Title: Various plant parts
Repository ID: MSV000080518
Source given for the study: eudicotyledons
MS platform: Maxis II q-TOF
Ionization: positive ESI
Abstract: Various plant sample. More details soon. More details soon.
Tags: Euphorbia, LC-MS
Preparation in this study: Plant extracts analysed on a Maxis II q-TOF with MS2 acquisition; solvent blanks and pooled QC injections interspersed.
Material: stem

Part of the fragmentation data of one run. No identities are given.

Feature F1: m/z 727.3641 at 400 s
strong (>30%): 83.0523 88.0755 124.0416 133.0995 159.0763 173.0946 220.0908 233.0734 237.0937 249.1628 267.1754 277.1607 285.1801 295.1587 295.1819 330.7610 334.1864 336.1552 337.1786 341.2040 354.2614 355.1844 376.3322 519.2223
medium (5-30%): 163.0650 225.0853 239.1336 243.1715 277.0224 293.1591 297.1893 301.0055 333.1442 393.2436 478.2015 519.2947

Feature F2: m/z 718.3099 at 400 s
strong (>30%): 124.0391 279.1730 297.1831
medium (5-30%): 105.0332 106.0289 171.1152 173.1318 209.1309 223.1471 237.1257 251.1779 252.1811 261.1618 269.1884 280.1760 298.1861 311.1982 315.1930 339.1928 343.2245 353.2091 371.2197 402.2038 403.2085 410.2296 413.2303 414.2316 420.2151 421.2162 480.2355 494.2520 536.2626 537.2653 554.2725 596.2836
weak (<5%): 223.1115

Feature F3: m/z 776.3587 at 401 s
strong (>30%): 718.3199 719.3221
medium (5-30%): 124.0376 279.1725 297.1829 402.2047 413.2303 536.2592 720.3282 776.3692
weak (<5%): 105.0353 106.0296 107.0871 171.1136 189.1303 223.1480 251.1751 269.1924 280.1733 298.1841 335.1449 335.1736 339.1924 343.2306 353.2122 410.2325 414.2370 420.2165 431.2367 480.2272 494.2451 537.2739 554.2787 596.2811 658.2985 718.4407

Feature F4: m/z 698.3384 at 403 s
strong (>30%): 105.0327 279.1724 297.1828 357.2040 621.3010 622.3024
medium (5-30%): 83.0492 173.0971 173.1306 195.1176 201.0908 223.1073 223.1451 239.1403 251.1780 261.1654 269.1876 280.1734 298.1826 311.2023 315.1946 339.1935 358.2055 379.2166 391.2290 401.2057 439.2412 461.2314 479.2413 521.2546 522.2557 623.3156 698.3452
weak (<5%): 123.0813 199.1121 241.1167

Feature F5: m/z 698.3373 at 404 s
strong (>30%): 279.1721 297.1835 621.3021
medium (5-30%): 83.0507 105.0334 173.0973 251.1766 269.1860 280.1749 298.1831 311.2005 315.1952 339.1906 357.2014 401.2068 479.2418 480.2434 521.2623 622.3058 623.3111
weak (<5%): 109.1017 145.0999 173.1298 209.1377 223.1090 223.1439 239.1439 241.1502 358.2134 379.2262 391.2257 419.2182 419.2242 420.2199 439.2439 461.2342

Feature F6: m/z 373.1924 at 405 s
strong (>30%): 182.1160 200.1267 295.1666 313.1782
medium (5-30%): 136.1111 137.0958 155.1063 159.0800 161.0971 164.1058 183.1180 189.0884 199.1098 201.1276 211.1098 225.1222 227.1430 242.1363 243.1375 267.1729 277.1570 283.1680 285.1847 296.1698 312.2504 314.1809
weak (<5%): 119.0851 147.0792 163.1141 187.1105 253.1208 271.1317 313.2498 337.1817 354.2592 355.1890

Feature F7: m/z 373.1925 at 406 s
strong (>30%): 182.1158 200.1258 295.1669 313.1771
medium (5-30%): 136.1120 155.1054 159.0782 161.0950 164.1046 183.1165 189.0899 199.1111 201.1278 225.1260 227.1415 242.1368 253.1179 267.1733 271.1307 277.1588 285.1853 296.1698 312.2504 314.1806 355.1908
weak (<5%): 121.1011 137.0948 163.1099 165.0899 187.1113 211.1107 243.1324 249.1630 283.1660 286.1856 337.1728

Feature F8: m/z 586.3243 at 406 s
strong (>30%): 105.0331 281.1906 299.1994 335.1593
medium (5-30%): 88.0751 107.0475 145.0983 163.1119 173.1328 193.1571 219.1366 225.1265 243.1329 243.1698 253.1928 271.2022 282.1917 295.1693 300.2015 313.1768 313.2117 314.1807 317.2079 336.1691 353.1705 369.2339 387.2464 395.1805 405.2596 447.2708 519.2657 551.2991 552.2876
weak (<5%): 187.1116 225.1612 315.1839

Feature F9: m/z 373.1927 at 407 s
strong (>30%): 295.1670 313.1778
medium (5-30%): 159.0786 161.0938 182.1171 183.1075 189.0896 199.1113 200.1270 211.1084 225.1263 227.1399 253.1219 267.1725 271.1293 277.1570 285.1822 296.1701 314.1805
weak (<5%): 121.1021 143.0865 147.0810 163.1092 164.1065 173.0949 185.0942 187.1095 201.1291 239.1080 239.1429 242.1356 243.1344 278.1608 283.1633 295.2195 337.1762

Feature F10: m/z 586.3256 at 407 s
strong (>30%): 105.0335 281.1884 299.1988
medium (5-30%): 88.0765 173.1277 175.1080 183.1156 187.1098 193.1559 203.1042 219.1353 225.1278 225.1617 239.1418 241.1566 243.1355 253.1928 254.1963 271.2027 272.2057 282.1915 295.1702 300.2023 313.1758 313.2136 314.1831 317.2078 335.1575 369.2392 387.2519 395.1794 405.2622 447.2711 519.2667 551.2986 552.3031

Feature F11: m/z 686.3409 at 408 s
strong (>30%): 105.0336 279.1727 297.1835 609.3049 610.3069
medium (5-30%): 173.0946 173.1310 213.1258 223.1460 241.1570 251.1776 261.1591 269.1885 280.1759 298.1863 311.1979 315.1931 339.1930 357.2043 357.2378 367.2241 385.2349 401.2087 419.2199 420.2220 427.2460 445.2557 461.2293 507.2721 549.2832 611.3101 686.3511
weak (<5%): 201.0906 209.1307 239.1411 253.1574

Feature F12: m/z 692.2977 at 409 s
strong (>30%): 105.0326
medium (5-30%): 106.0365 107.0490 109.0981 133.0990 145.1011 159.0776 173.0935 173.1337 175.1118 197.1382 209.1316 224.1486 227.1653 251.1785 270.1914 279.1688 280.1817 297.1859 298.1828 299.1857 313.1801 611.3101 612.3174 613.3114 690.3636

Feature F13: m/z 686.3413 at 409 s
strong (>30%): 105.0336 279.1729 297.1837 609.3057
medium (5-30%): 173.0946 173.1315 213.1266 223.1469 251.1780 269.1885 280.1762 298.1870 311.1983 315.1941 339.1931 357.2039 357.2392 367.2255 385.2348 401.2095 419.2206 420.2235 427.2466 445.2557 461.2301 507.2713 549.2831 610.3076 611.3093
weak (<5%): 106.0363 171.1155 209.1311 241.1571 253.1572 261.1609 270.1913

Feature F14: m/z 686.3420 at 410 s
strong (>30%): 105.0337 279.1732 297.1840 609.3052
medium (5-30%): 173.0952 173.1317 213.1260 223.1461 241.1565 251.1782 261.1612 269.1885 280.1759 298.1869 311.1986 315.1939 339.1947 357.2042 357.2393 367.2247 385.2354 401.2093 419.2198 420.2222 427.2465 445.2569 461.2304 507.2713 549.2835 610.3069 611.3102 686.3519
weak (<5%): 201.0900 209.1315 239.1416 253.1562

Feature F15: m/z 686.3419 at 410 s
strong (>30%): 105.0337 279.1734 297.1841 609.3062
medium (5-30%): 173.0953 223.1466 251.1781 269.1886 280.1758 298.1873 311.1989 315.1940 339.1943 357.2039 357.2395 367.2239 385.2354 401.2091 419.2202 420.2229 427.2458 461.2300 507.2724 549.2838 610.3077 611.3109
weak (<5%): 171.1158 173.1317 209.1322 213.1256 239.1400 241.1575 261.1604 270.1917 445.2566 567.2943

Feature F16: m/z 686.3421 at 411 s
strong (>30%): 105.0338 279.1732 297.1841 609.3065
medium (5-30%): 173.0952 223.1473 251.1783 269.1889 280.1759 298.1872 311.1993 315.1935 339.1937 357.2041 357.2389 367.2256 385.2361 401.2094 419.2198 427.2465 461.2297 507.2726 549.2828 610.3090 611.3115
weak (<5%): 173.1310 201.0896 209.1320 213.1269 215.1057 239.1422 241.1562 261.1608 420.2230 445.2568 567.2932

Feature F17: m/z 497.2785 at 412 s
strong (>30%): 295.1669 313.1779
medium (5-30%): 149.0950 193.0867 211.1097 225.1271 249.1625 251.1413 267.1737 277.1573 285.1831 296.1692 314.1810 331.1909
weak (<5%): 107.0476 139.1100 159.0808 163.1120 171.0791 175.0734 177.0904 183.1157 195.1110 197.0949 197.1303 207.1171 209.0942 223.1088 223.1440 237.1277 239.1441 253.1212 265.1566 268.1760 269.1557 283.1695

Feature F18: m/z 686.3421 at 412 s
strong (>30%): 105.0337 279.1735 297.1840 609.3058
medium (5-30%): 173.0954 223.1468 251.1779 269.1885 280.1765 298.1873 311.1992 315.1945 339.1930 357.2044 357.2396 367.2249 385.2354 401.2097 419.2200 420.2234 427.2461 461.2305 507.2724 549.2823 610.3077 611.3113 686.3521
weak (<5%): 173.1312 201.0900 213.1261 215.1060 239.1418 241.1572 261.1604 270.1926 445.2569

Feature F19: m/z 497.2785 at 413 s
strong (>30%): 295.1688 313.1773
medium (5-30%): 107.0477 149.0950 193.0887 251.1422 267.1707 277.1569 285.1839 296.1699 314.1816 331.1891
weak (<5%): 107.0828 123.0805 137.0947 159.0801 161.0944 163.1141 175.0735 177.0891 195.1156 197.0933 197.1336 199.1096 207.1142 209.0959 211.1120 223.1058 225.1264 239.1050 239.1397 239.1763 249.1606 253.1234 253.1514 287.1586

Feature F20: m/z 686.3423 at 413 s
strong (>30%): 105.0337 279.1733 297.1841 609.3063
medium (5-30%): 173.0958 223.1465 251.1785 269.1890 280.1767 298.1870 311.1989 315.1945 339.1939 357.2041 357.2393 367.2248 385.2357 401.2088 419.2203 420.2227 427.2466 461.2302 507.2725 549.2826 610.3076 611.3101
weak (<5%): 171.1164 173.1307 201.0903 213.1261 223.1105 239.1418 241.1569 253.1581 261.1593 445.2565

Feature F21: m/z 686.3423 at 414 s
strong (>30%): 105.0338 279.1735 297.1841 609.3068
medium (5-30%): 173.0954 213.1262 223.1468 251.1784 269.1892 280.1769 298.1870 311.1989 315.1938 339.1948 357.2044 357.2398 367.2256 385.2354 401.2096 419.2199 420.2242 427.2462 445.2565 461.2318 507.2721 549.2845 610.3093 611.3104
weak (<5%): 173.1315 223.1110 239.1422 241.1214 241.1582 252.1807 261.1613 567.2944

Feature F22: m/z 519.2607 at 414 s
strong (>30%): 353.1705
medium (5-30%): 335.1519 354.1731 355.1765
weak (<5%): 88.0769 305.1484 356.1861 425.3814 440.1235 443.3902

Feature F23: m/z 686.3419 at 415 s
strong (>30%): 105.0338 279.1734 297.1842 609.3071
medium (5-30%): 173.0945 223.1470 251.1787 269.1893 280.1761 298.1871 311.1993 315.1936 339.1941 357.2047 357.2399 367.2255 385.2368 401.2100 419.2209 420.2229 427.2467 461.2304 507.2727 549.2838 610.3093 611.3107
weak (<5%): 106.0369 173.1320 201.0897 209.1313 213.1262 239.1429 241.1570 253.1574 261.1604 445.2587

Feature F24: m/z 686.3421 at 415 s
strong (>30%): 105.0341 279.1737 297.1846 609.3073
medium (5-30%): 173.0955 223.1472 251.1791 269.1890 280.1770 298.1875 311.1989 315.1939 339.1937 357.2051 357.2404 367.2255 385.2369 401.2108 419.2205 420.2255 427.2469 461.2311 507.2745 549.2852 610.3094 611.3113
weak (<5%): 106.0372 173.1311 209.1320 213.1268 239.1422 241.1578 253.1585 261.1612 270.1929 445.2567

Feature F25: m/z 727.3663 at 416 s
strong (>30%): 105.0400 115.0389 115.0772 124.0863 130.1600 151.0739 158.1454 159.1143 181.0517 201.1274 223.0802 228.9317 239.1139 251.1650 269.1952 293.1497 295.1764 297.1982 299.1640 313.1707 357.1513 406.1812 436.8646 514.8706 519.2747 547.2967 560.0067 588.4536 591.2249 591.5439 592.2791 609.3069 671.5984 678.6439 724.4417 725.3053

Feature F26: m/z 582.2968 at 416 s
strong (>30%): 295.1686 313.1779
medium (5-30%): 133.0648 175.1106 225.1275 253.1214 267.1721 277.1595 296.1703 314.1808 373.2003 383.2183
weak (<5%): 107.0485 121.1015 137.0945 145.0997 161.0943 175.0726 187.1097 189.0913 201.0931 203.1071 211.1091 217.1213 239.1435 249.1653 268.1788 271.1342 278.1624 285.1855 297.1829 315.1919 337.1786 355.1843 384.2260 479.2415

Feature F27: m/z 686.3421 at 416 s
strong (>30%): 105.0339 279.1740 297.1849 609.3080
medium (5-30%): 173.0953 223.1475 251.1790 269.1892 280.1771 298.1875 311.1991 315.1946 339.1948 357.2050 357.2396 367.2258 385.2365 401.2102 419.2209 420.2239 427.2473 445.2582 461.2311 507.2730 549.2834 610.3096 611.3110
weak (<5%): 171.1169 173.1324 209.1319 213.1275 215.1055 223.1116 241.1573 253.1584 261.1606

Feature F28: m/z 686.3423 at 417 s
strong (>30%): 105.0340 279.1736 297.1842 609.3065
medium (5-30%): 173.0950 173.1322 213.1266 223.1464 241.1572 251.1782 269.1895 280.1766 298.1870 311.1993 315.1947 339.1943 357.2043 357.2390 367.2257 385.2351 401.2102 419.2200 420.2237 427.2458 445.2577 461.2310 507.2726 549.2845 610.3085 611.3115 686.3521
weak (<5%): 201.0897 209.1318 239.1417 253.1582 261.1615

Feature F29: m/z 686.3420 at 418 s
strong (>30%): 105.0338 279.1737 297.1844 609.3071 610.3094
medium (5-30%): 223.1472 251.1786 269.1889 280.1765 298.1870 311.1996 315.1938 339.1948 357.2049 357.2391 367.2250 385.2354 401.2099 419.2209 427.2465 461.2313 507.2727 549.2844 611.3115
weak (<5%): 173.0951 173.1316 209.1318 213.1268 223.1107 239.1416 241.1571 253.1578 261.1594 420.2242 445.2569 567.2946

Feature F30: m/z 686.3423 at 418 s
strong (>30%): 279.1730 297.1842 609.3072 610.3086
medium (5-30%): 105.0338 223.1474 251.1783 269.1889 280.1761 298.1874 311.1989 315.1938 339.1937 357.2052 357.2378 367.2259 385.2357 401.2091 419.2207 420.2236 427.2465 507.2728 549.2828 611.3118
weak (<5%): 173.0952 173.1314 213.1261 239.1418 241.1567 253.1572 261.1595 270.1919 445.2558 461.2305 479.2418 567.2945

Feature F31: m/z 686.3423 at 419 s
strong (>30%): 105.0337 279.1735 297.1844 609.3073
medium (5-30%): 173.0952 173.1319 213.1264 223.1468 251.1786 269.1887 280.1764 298.1876 311.1994 315.1945 339.1945 357.2046 357.2393 367.2257 385.2364 401.2103 419.2208 420.2238 427.2460 461.2306 507.2725 549.2823 610.3082 611.3110
weak (<5%): 201.0897 209.1314 223.1117 239.1417 241.1577 261.1596 270.1913 445.2567

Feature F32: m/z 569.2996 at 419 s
strong (>30%): 281.1892 299.1993 317.2065
medium (5-30%): 95.0848 97.0633 107.0502 133.0959 161.0962 161.1358 163.0751 163.1135 171.1129 175.1530 179.1083 193.1578 197.1344 201.1301 211.1483 217.1213 239.1405 253.1935 271.2050 282.1897 295.1712 296.1739 300.1991 308.1413 313.2165 318.2106 357.1844 371.2288 387.2562 405.2620 447.2758 448.2733 553.4357

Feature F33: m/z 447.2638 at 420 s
strong (>30%): 281.1861 299.1975 317.2137
medium (5-30%): 107.0493 109.1006 135.1186 139.1157 149.0937 151.1117 161.1289 185.1281 191.1345 193.1562 199.1509 211.1471 215.1471 219.1404 225.1586 243.1404 251.1421 253.2057 254.1999 261.1432 281.2173 282.1880 289.2118 295.1993 300.1992 313.2212 318.2196 331.2270 359.2606 369.2426 377.2570 405.2707 447.2696

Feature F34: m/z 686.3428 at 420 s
strong (>30%): 105.0339 279.1738 297.1845 609.3085 610.3099
medium (5-30%): 173.0956 223.1472 251.1787 269.1895 280.1767 298.1876 311.1989 315.1943 339.1942 357.2050 357.2395 367.2264 385.2370 401.2105 419.2215 420.2244 427.2468 461.2321 507.2729 549.2834 611.3109
weak (<5%): 106.0371 173.1317 201.0905 213.1265 223.1107 239.1418 241.1575 253.1577 261.1620 445.2574

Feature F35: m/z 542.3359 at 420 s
strong (>30%): 295.1671 313.1783
medium (5-30%): 107.0477 175.0736 177.1258 187.0751 199.1122 207.1163 211.1113 227.1072 239.1056 239.1795 245.1142 253.1209 255.1394 257.1148 265.1584 267.1722 268.1764 277.1590 283.1656 285.1810 294.1671 296.1715 314.1822 357.1854 358.1895 489.2924
weak (<5%): 171.1146 173.1324 197.1305 209.1308 225.1262 249.1641 271.1308 523.2890

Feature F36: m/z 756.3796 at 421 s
strong (>30%): 88.0767
weak (<5%): 89.0787 609.3343

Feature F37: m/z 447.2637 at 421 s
strong (>30%): 107.0492 281.1908 299.1975 317.2075
medium (5-30%): 99.0801 123.1170 137.1327 139.1097 145.0977 163.0693 163.1160 167.0817 167.0886 174.1346 193.1562 195.0987 199.1445 211.1028 217.1615 219.1361 220.1141 223.1692 239.1429 241.1535 243.1335 253.1937 257.1452 261.1676 271.2056 279.1631 282.1868 300.2051 303.2193 318.2161 405.2597 406.2638

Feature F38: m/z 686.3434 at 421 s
strong (>30%): 105.0342 279.1739 297.1848 609.3083 610.3099
medium (5-30%): 173.0954 213.1268 223.1471 251.1785 269.1895 280.1768 298.1874 311.1992 315.1947 339.1945 357.2055 357.2400 367.2256 385.2364 401.2099 419.2211 420.2238 427.2472 461.2313 507.2732 549.2849 611.3122
weak (<5%): 173.1312 201.0902 215.1058 239.1415 241.1587 253.1577 261.1609 445.2562 479.2443

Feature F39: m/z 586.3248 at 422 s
strong (>30%): 281.1880 299.1988
medium (5-30%): 105.0332 107.0487 145.1009 175.1101 175.1459 193.1589 197.1301 225.1239 225.1615 253.1937 254.1939 271.2033 282.1934 297.1837 300.2008 313.1782 313.2149 317.2103 331.2219 369.2444 387.2518 405.2621 447.2738 519.2661 551.2973 552.3014
weak (<5%): 171.1144 173.1293 195.1014 211.1457 243.1750 295.2034 395.1805 448.2739

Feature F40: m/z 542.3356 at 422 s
strong (>30%): 177.1264 267.1731 295.1676 313.1787
medium (5-30%): 107.0493 171.1153 173.0957 175.0757 187.0748 199.1102 211.1112 217.1209 219.1363 225.1279 227.1062 239.1051 239.1781 245.1149 249.1619 253.1209 255.1378 257.1164 265.1562 268.1769 277.1562 283.1669 285.1832 296.1725 314.1808 357.1841 489.2954
weak (<5%): 185.0959 237.1254 239.1451 271.1321 278.1607
